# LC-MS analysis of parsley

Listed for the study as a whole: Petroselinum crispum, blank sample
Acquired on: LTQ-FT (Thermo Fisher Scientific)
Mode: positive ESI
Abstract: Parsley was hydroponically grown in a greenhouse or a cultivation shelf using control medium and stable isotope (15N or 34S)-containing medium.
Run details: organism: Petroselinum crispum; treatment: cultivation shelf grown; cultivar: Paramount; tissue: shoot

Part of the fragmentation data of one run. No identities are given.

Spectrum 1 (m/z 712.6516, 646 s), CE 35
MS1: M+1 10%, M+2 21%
544.508	999
628.254	977
543.524	478
542.736	376
292.900	204
628.936	184
255.114	127
314.699	110
377.099	104
460.558	89
458.880	84
213.164	48

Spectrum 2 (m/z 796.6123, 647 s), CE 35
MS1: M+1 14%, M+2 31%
712.745	999
544.517	768
458.761	328
542.843	232
751.796	102
573.548	83
712.107	30

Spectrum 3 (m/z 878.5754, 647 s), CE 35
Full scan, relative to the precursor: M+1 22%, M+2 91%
794.592	999
792.149	398
626.582	380
859.480	340
741.677	328
542.605	276
705.901	200
625.202	163
458.913	115
710.480	105

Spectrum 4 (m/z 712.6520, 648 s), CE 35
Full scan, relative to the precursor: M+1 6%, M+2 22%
628.702	999
544.296	455
315.116	135
528.787	118
542.468	100
527.917	74
626.770	66
377.063	38
670.581	23

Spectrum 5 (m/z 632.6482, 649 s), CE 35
548.517	999
380.776	84

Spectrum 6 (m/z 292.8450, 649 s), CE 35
208.769	999
206.828	354

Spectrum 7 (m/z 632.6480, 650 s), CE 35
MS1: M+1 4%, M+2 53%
548.537	999
464.692	335
380.797	83

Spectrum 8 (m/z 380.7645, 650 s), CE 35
296.738	999

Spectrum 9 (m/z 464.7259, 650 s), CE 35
380.728	999

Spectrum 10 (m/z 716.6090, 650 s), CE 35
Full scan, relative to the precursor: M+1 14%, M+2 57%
632.613	999
548.585	215
464.873	27
669.302	26

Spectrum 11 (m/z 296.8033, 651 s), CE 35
212.813	999

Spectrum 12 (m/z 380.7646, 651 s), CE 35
296.787	999

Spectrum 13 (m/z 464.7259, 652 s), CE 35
380.709	999

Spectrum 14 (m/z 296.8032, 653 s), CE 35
212.791	999

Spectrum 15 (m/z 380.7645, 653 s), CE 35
296.752	999

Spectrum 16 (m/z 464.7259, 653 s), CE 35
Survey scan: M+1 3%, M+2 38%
380.758	999

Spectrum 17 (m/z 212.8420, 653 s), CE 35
96.020	999
142.194	602

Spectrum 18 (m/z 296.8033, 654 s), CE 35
212.807	999

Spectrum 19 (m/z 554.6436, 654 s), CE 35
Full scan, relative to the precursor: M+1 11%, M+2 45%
470.664	999
512.725	41

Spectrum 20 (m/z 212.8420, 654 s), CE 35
157.189	999

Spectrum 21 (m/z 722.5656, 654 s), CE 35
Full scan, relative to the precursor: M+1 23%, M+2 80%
638.533	999
554.649	130
548.708	56
680.744	41
546.675	36
680.026	29

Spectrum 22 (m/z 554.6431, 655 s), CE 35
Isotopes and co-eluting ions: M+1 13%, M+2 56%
470.677	999
512.767	40

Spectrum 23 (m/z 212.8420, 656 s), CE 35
212.903	999

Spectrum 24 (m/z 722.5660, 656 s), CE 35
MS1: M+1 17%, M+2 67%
638.560	999
554.612	128
680.661	47
548.710	39
679.781	34
546.866	26

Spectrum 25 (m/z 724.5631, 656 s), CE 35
640.591	999
639.754	210
638.728	172
682.783	112
550.798	106
556.896	104
682.084	74
548.771	61
554.647	55
546.780	44
556.261	25

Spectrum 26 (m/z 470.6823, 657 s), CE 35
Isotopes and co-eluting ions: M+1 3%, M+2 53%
386.792	999

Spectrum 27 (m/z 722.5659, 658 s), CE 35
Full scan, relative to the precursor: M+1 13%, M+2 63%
638.740	999
548.828	524
546.791	470
679.932	258
638.133	211
554.731	150
548.203	66
680.736	34
564.652	33
388.831	23

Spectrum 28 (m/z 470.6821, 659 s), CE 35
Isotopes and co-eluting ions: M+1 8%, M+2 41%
386.784	999

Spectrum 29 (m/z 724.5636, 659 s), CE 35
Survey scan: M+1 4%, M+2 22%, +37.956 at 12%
640.652	999
682.434	400
548.796	271
639.809	235
550.746	172
638.947	132
556.476	74
566.773	43
656.334	41
540.444	31
372.680	28

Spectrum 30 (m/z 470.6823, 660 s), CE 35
386.797	999

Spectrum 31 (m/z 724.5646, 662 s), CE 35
640.617	999
639.887	149
556.664	113
638.553	96
554.608	89
682.766	43
682.033	40
550.763	23

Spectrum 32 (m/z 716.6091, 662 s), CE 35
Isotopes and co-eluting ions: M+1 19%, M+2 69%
632.483	999
548.612	174
629.877	71
674.352	39
542.729	38
633.127	32
546.735	26
464.878	25
675.042	24
648.873	20

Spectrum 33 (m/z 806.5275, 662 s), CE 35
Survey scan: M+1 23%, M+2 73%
722.464	999
638.569	152
764.430	101
386.799	74
783.639	48
554.775	44
695.923	39
723.289	27
670.928	25
721.002	22
565.235	21
759.947	20

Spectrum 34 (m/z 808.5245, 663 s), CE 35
724.639	999
723.986	341
640.678	254
722.120	116
766.755	83
638.537	57
424.043	44
785.907	41
694.945	35
596.596	33
763.243	31
664.471	27
571.965	27
790.970	22

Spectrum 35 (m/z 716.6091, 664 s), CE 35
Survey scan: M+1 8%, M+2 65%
632.438	999
548.739	150
674.145	63
630.011	35
536.203	22
630.789	22

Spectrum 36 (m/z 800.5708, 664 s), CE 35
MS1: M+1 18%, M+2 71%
716.643	999
715.860	891
632.569	366
758.673	122
680.764	69
757.821	60
694.600	56
648.604	49
736.520	41
417.887	41
702.673	36
658.861	34
620.691	34
717.271	33
548.672	29
757.183	24
740.164	23
761.202	21

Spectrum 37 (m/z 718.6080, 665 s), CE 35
474.980	999
438.998	522
634.484	401
420.942	109
544.769	97
632.474	73
550.549	72
556.941	68
700.640	29
676.077	26
598.688	26
288.947	23

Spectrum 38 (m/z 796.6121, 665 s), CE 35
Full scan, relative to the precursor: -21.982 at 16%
712.693	999
544.366	368
712.031	320
628.556	194
626.458	141
753.352	129
709.629	122
754.708	104
545.012	85
779.258	83
710.581	74
418.144	64
542.795	50
760.400	42
653.074	39
290.846	37
459.299	36
513.879	30

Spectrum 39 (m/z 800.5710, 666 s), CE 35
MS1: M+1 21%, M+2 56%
716.574	999
715.758	503
632.543	196
420.283	94
548.584	72
647.944	53
699.068	50
694.735	47
740.542	42
429.057	33
630.643	32
464.843	31
713.805	27
680.450	24
765.497	24
758.449	21
619.971	21
644.317	20

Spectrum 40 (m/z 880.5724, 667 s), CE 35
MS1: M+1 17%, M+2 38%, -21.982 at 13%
796.582	999
795.582	537
712.481	460
856.807	115
706.708	104
637.000	96
551.953	86
630.442	81
544.332	78
754.469	75
542.563	61
747.879	60
832.195	59
833.877	54
653.711	41
664.835	39
597.852	33
759.560	30

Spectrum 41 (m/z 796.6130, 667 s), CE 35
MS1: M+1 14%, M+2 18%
712.672	999
711.856	970
628.481	562
544.629	330
634.892	209
710.115	189
772.547	174
616.279	144
460.980	126
728.736	97
779.058	91
418.258	85
750.612	78
779.692	76
642.971	71
731.361	70
773.177	64
515.023	61

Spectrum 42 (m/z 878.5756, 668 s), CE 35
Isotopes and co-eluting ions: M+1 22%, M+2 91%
794.008	999
710.206	625
794.899	399
707.917	173
542.637	126
855.265	109
806.417	107
835.673	96
689.018	92
718.929	90
634.707	86
746.085	83
550.813	66
716.597	45
791.706	45
626.127	43
832.180	40
817.889	38

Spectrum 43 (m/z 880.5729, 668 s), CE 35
796.287	999
712.157	208
544.729	162
712.957	99
838.235	79
862.914	62
812.872	50
834.836	42
318.831	38
460.356	32
745.766	31
542.171	30
762.580	30
706.809	29
599.039	29
744.839	29
458.360	28
796.929	26

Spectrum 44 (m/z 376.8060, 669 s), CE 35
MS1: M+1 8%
292.911	999
359.014	828
316.983	474
290.860	180
316.047	176
292.248	157
214.913	144
212.849	142
257.011	90
286.823	45
288.869	44
314.955	43
340.859	35
255.039	31
357.979	23

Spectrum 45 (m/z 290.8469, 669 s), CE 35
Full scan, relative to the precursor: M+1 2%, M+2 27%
206.792	999
122.866	21

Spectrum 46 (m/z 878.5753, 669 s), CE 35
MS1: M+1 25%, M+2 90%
794.164	999
709.813	463
710.504	333
794.938	327
542.468	235
626.456	121
708.172	98
635.035	87
748.873	61
634.369	57
632.729	46
840.002	46
597.961	40
712.322	36
458.939	32
745.185	28

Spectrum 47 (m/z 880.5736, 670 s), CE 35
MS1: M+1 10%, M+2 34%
796.271	999
712.366	491
834.306	145
544.714	114
652.801	66
542.418	61
640.398	58
709.921	52
820.788	48
713.055	48
723.756	45
824.458	44
460.791	42
863.156	31
628.930	27
582.748	26
625.884	22
730.847	22

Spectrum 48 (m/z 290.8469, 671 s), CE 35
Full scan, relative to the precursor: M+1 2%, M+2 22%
206.830	999

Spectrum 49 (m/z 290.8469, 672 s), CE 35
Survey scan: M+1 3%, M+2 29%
206.785	999
122.824	24

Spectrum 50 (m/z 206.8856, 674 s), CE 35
122.839	999

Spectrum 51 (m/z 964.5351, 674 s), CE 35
880.686	999
918.510	578
880.026	401
899.188	216
922.155	196
941.224	172
834.400	158
796.763	127
917.866	102
878.977	96
922.948	84
915.483	56
896.662	44
903.491	44
794.521	43
782.724	40
838.156	39
946.727	34

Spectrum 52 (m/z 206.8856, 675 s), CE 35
122.832	999

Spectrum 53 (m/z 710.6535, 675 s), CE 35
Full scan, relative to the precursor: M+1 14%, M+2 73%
626.840	999
625.943	683
664.555	498
687.151	237
667.832	176
542.476	175
692.689	165
593.876	145
604.825	122
701.680	94
603.683	94
544.756	81
650.343	80
645.634	77
644.418	70
623.682	55
668.581	48
458.962	46

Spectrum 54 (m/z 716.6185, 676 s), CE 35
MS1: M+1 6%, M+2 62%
670.470	999
632.621	596
698.673	153
631.863	81
586.687	69
548.531	65
693.804	47
674.141	45
674.785	44
542.728	27
580.641	24
697.981	21

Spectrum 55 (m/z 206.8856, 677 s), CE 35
122.834	999

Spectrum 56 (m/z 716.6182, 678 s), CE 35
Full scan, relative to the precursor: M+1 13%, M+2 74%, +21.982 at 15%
670.542	999
632.697	419
698.649	385
674.768	93
693.701	76
548.390	71
632.076	67
707.699	64
586.503	63
674.122	36
630.596	32
542.651	26
692.883	24
651.703	22

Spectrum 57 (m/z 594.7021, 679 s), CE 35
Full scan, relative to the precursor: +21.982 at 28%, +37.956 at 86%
510.705	999
571.537	172
508.666	154
415.049	140
552.744	122
551.763	99
570.498	44
576.178	27
212.903	24
577.021	24
458.550	24
548.754	21

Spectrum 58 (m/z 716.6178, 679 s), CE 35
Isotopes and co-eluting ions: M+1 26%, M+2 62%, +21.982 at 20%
670.501	999
632.696	500
698.591	499
674.470	123
692.923	61
631.956	59
548.631	57
586.568	56
707.743	52
693.620	51
630.631	44
542.818	43
651.543	29
590.926	21

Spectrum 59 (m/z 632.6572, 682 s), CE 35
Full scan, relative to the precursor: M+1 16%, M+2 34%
548.547	999
586.531	679
464.689	179
418.666	102
546.536	34
380.865	24

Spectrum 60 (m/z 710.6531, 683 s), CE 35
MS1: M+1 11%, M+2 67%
542.581	999
626.506	698
664.624	223
668.744	103
458.748	100
687.785	54
645.879	42
625.115	41
290.761	39
623.718	39
692.408	38
669.857	33
544.530	32
644.647	30
680.718	26
374.737	25
636.693	23
585.025	21

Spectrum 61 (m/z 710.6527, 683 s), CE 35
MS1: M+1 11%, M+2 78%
542.658	999
626.558	416
664.518	205
458.656	159
625.946	68
290.727	50
624.616	35
374.787	31
636.654	30
544.747	27
574.737	23
580.682	20
638.891	20

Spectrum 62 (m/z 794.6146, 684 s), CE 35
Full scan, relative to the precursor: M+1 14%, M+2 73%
710.517	999
542.448	738
752.464	289
626.687	244
626.074	153
748.112	134
458.216	102
748.832	91
657.310	84
582.757	67
464.705	62
776.578	37
720.786	35
564.912	32
628.804	30

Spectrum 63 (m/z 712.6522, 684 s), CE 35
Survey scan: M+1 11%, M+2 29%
628.664	999
544.450	991
542.556	179
627.964	158
666.804	154
626.585	125
458.775	112
460.390	63
666.201	55
582.697	44
638.561	31
290.860	30
670.105	27
701.614	27
374.729	25
376.775	21
533.010	21
688.822	21

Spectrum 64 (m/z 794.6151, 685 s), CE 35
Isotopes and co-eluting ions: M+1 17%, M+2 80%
626.620	999
542.713	944
709.997	502
710.602	485
748.372	440
542.088	364
771.593	337
623.887	300
458.498	154
735.055	125
628.905	114
374.885	105
626.012	52
580.326	30
290.713	27

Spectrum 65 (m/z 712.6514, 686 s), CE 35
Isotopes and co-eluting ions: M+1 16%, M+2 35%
628.552	999
544.404	485
542.537	210
666.574	94
448.156	58
458.722	54
694.892	47
292.745	47
540.558	46
377.042	30
638.249	25

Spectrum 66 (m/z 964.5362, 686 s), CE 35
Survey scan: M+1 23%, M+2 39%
880.188	999
796.322	691
712.501	84
854.724	77
711.850	68
542.514	61
794.221	59
544.475	59
878.487	49
872.453	45
628.295	44
750.308	33
458.223	27

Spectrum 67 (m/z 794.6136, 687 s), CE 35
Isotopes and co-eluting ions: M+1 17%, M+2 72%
710.513	999
542.528	846
626.384	648
748.402	299
709.912	120
752.550	51
627.017	47
590.947	27

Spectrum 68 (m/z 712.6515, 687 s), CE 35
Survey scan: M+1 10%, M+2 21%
628.708	999
544.791	823
544.122	350
460.508	174
627.876	140
627.058	126
666.770	122
594.367	57
542.551	30
684.418	25
546.716	23

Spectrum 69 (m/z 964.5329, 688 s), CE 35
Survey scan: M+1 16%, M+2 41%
880.363	999
796.242	589
712.262	246
878.322	203
794.487	178
542.487	132
510.326	127
460.530	99
744.046	90
627.685	64
544.522	57
888.684	56
918.514	45
923.508	29
710.587	25
626.598	24

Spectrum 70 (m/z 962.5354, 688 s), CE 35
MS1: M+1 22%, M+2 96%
878.241	999
794.299	815
710.318	341
542.622	302
626.706	128
876.959	83
626.085	59
792.855	48
794.959	28
708.662	27
916.083	26

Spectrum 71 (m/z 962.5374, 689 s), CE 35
878.358	999
794.322	690
710.415	360
542.246	172
626.468	115
543.005	63
919.750	49
709.768	48
290.794	37
374.703	36
624.950	25
876.448	23

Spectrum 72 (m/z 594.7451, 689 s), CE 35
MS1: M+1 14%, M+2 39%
510.783	999
426.851	242
510.134	234
458.361	212
577.200	155
458.971	99
381.316	98
508.108	84
508.845	65
298.840	61
253.250	55
414.902	54
422.389	37
465.302	34
191.086	34
234.940	33
483.328	29
539.491	27

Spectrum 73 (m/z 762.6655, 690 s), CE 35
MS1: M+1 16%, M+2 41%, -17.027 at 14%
678.596	999
542.697	360
594.548	359
677.793	213
458.252	127
510.836	94
626.422	70
676.448	40
458.895	38
716.617	37
342.973	23
591.961	23
526.210	22
592.763	21
543.550	21

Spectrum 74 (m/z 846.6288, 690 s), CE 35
762.634	999
542.560	650
678.351	624
676.531	332
710.718	305
594.442	270
626.468	218
762.020	183
760.188	149
526.882	123
510.677	114
694.283	90
541.025	40
458.854	40
458.016	33
540.236	22
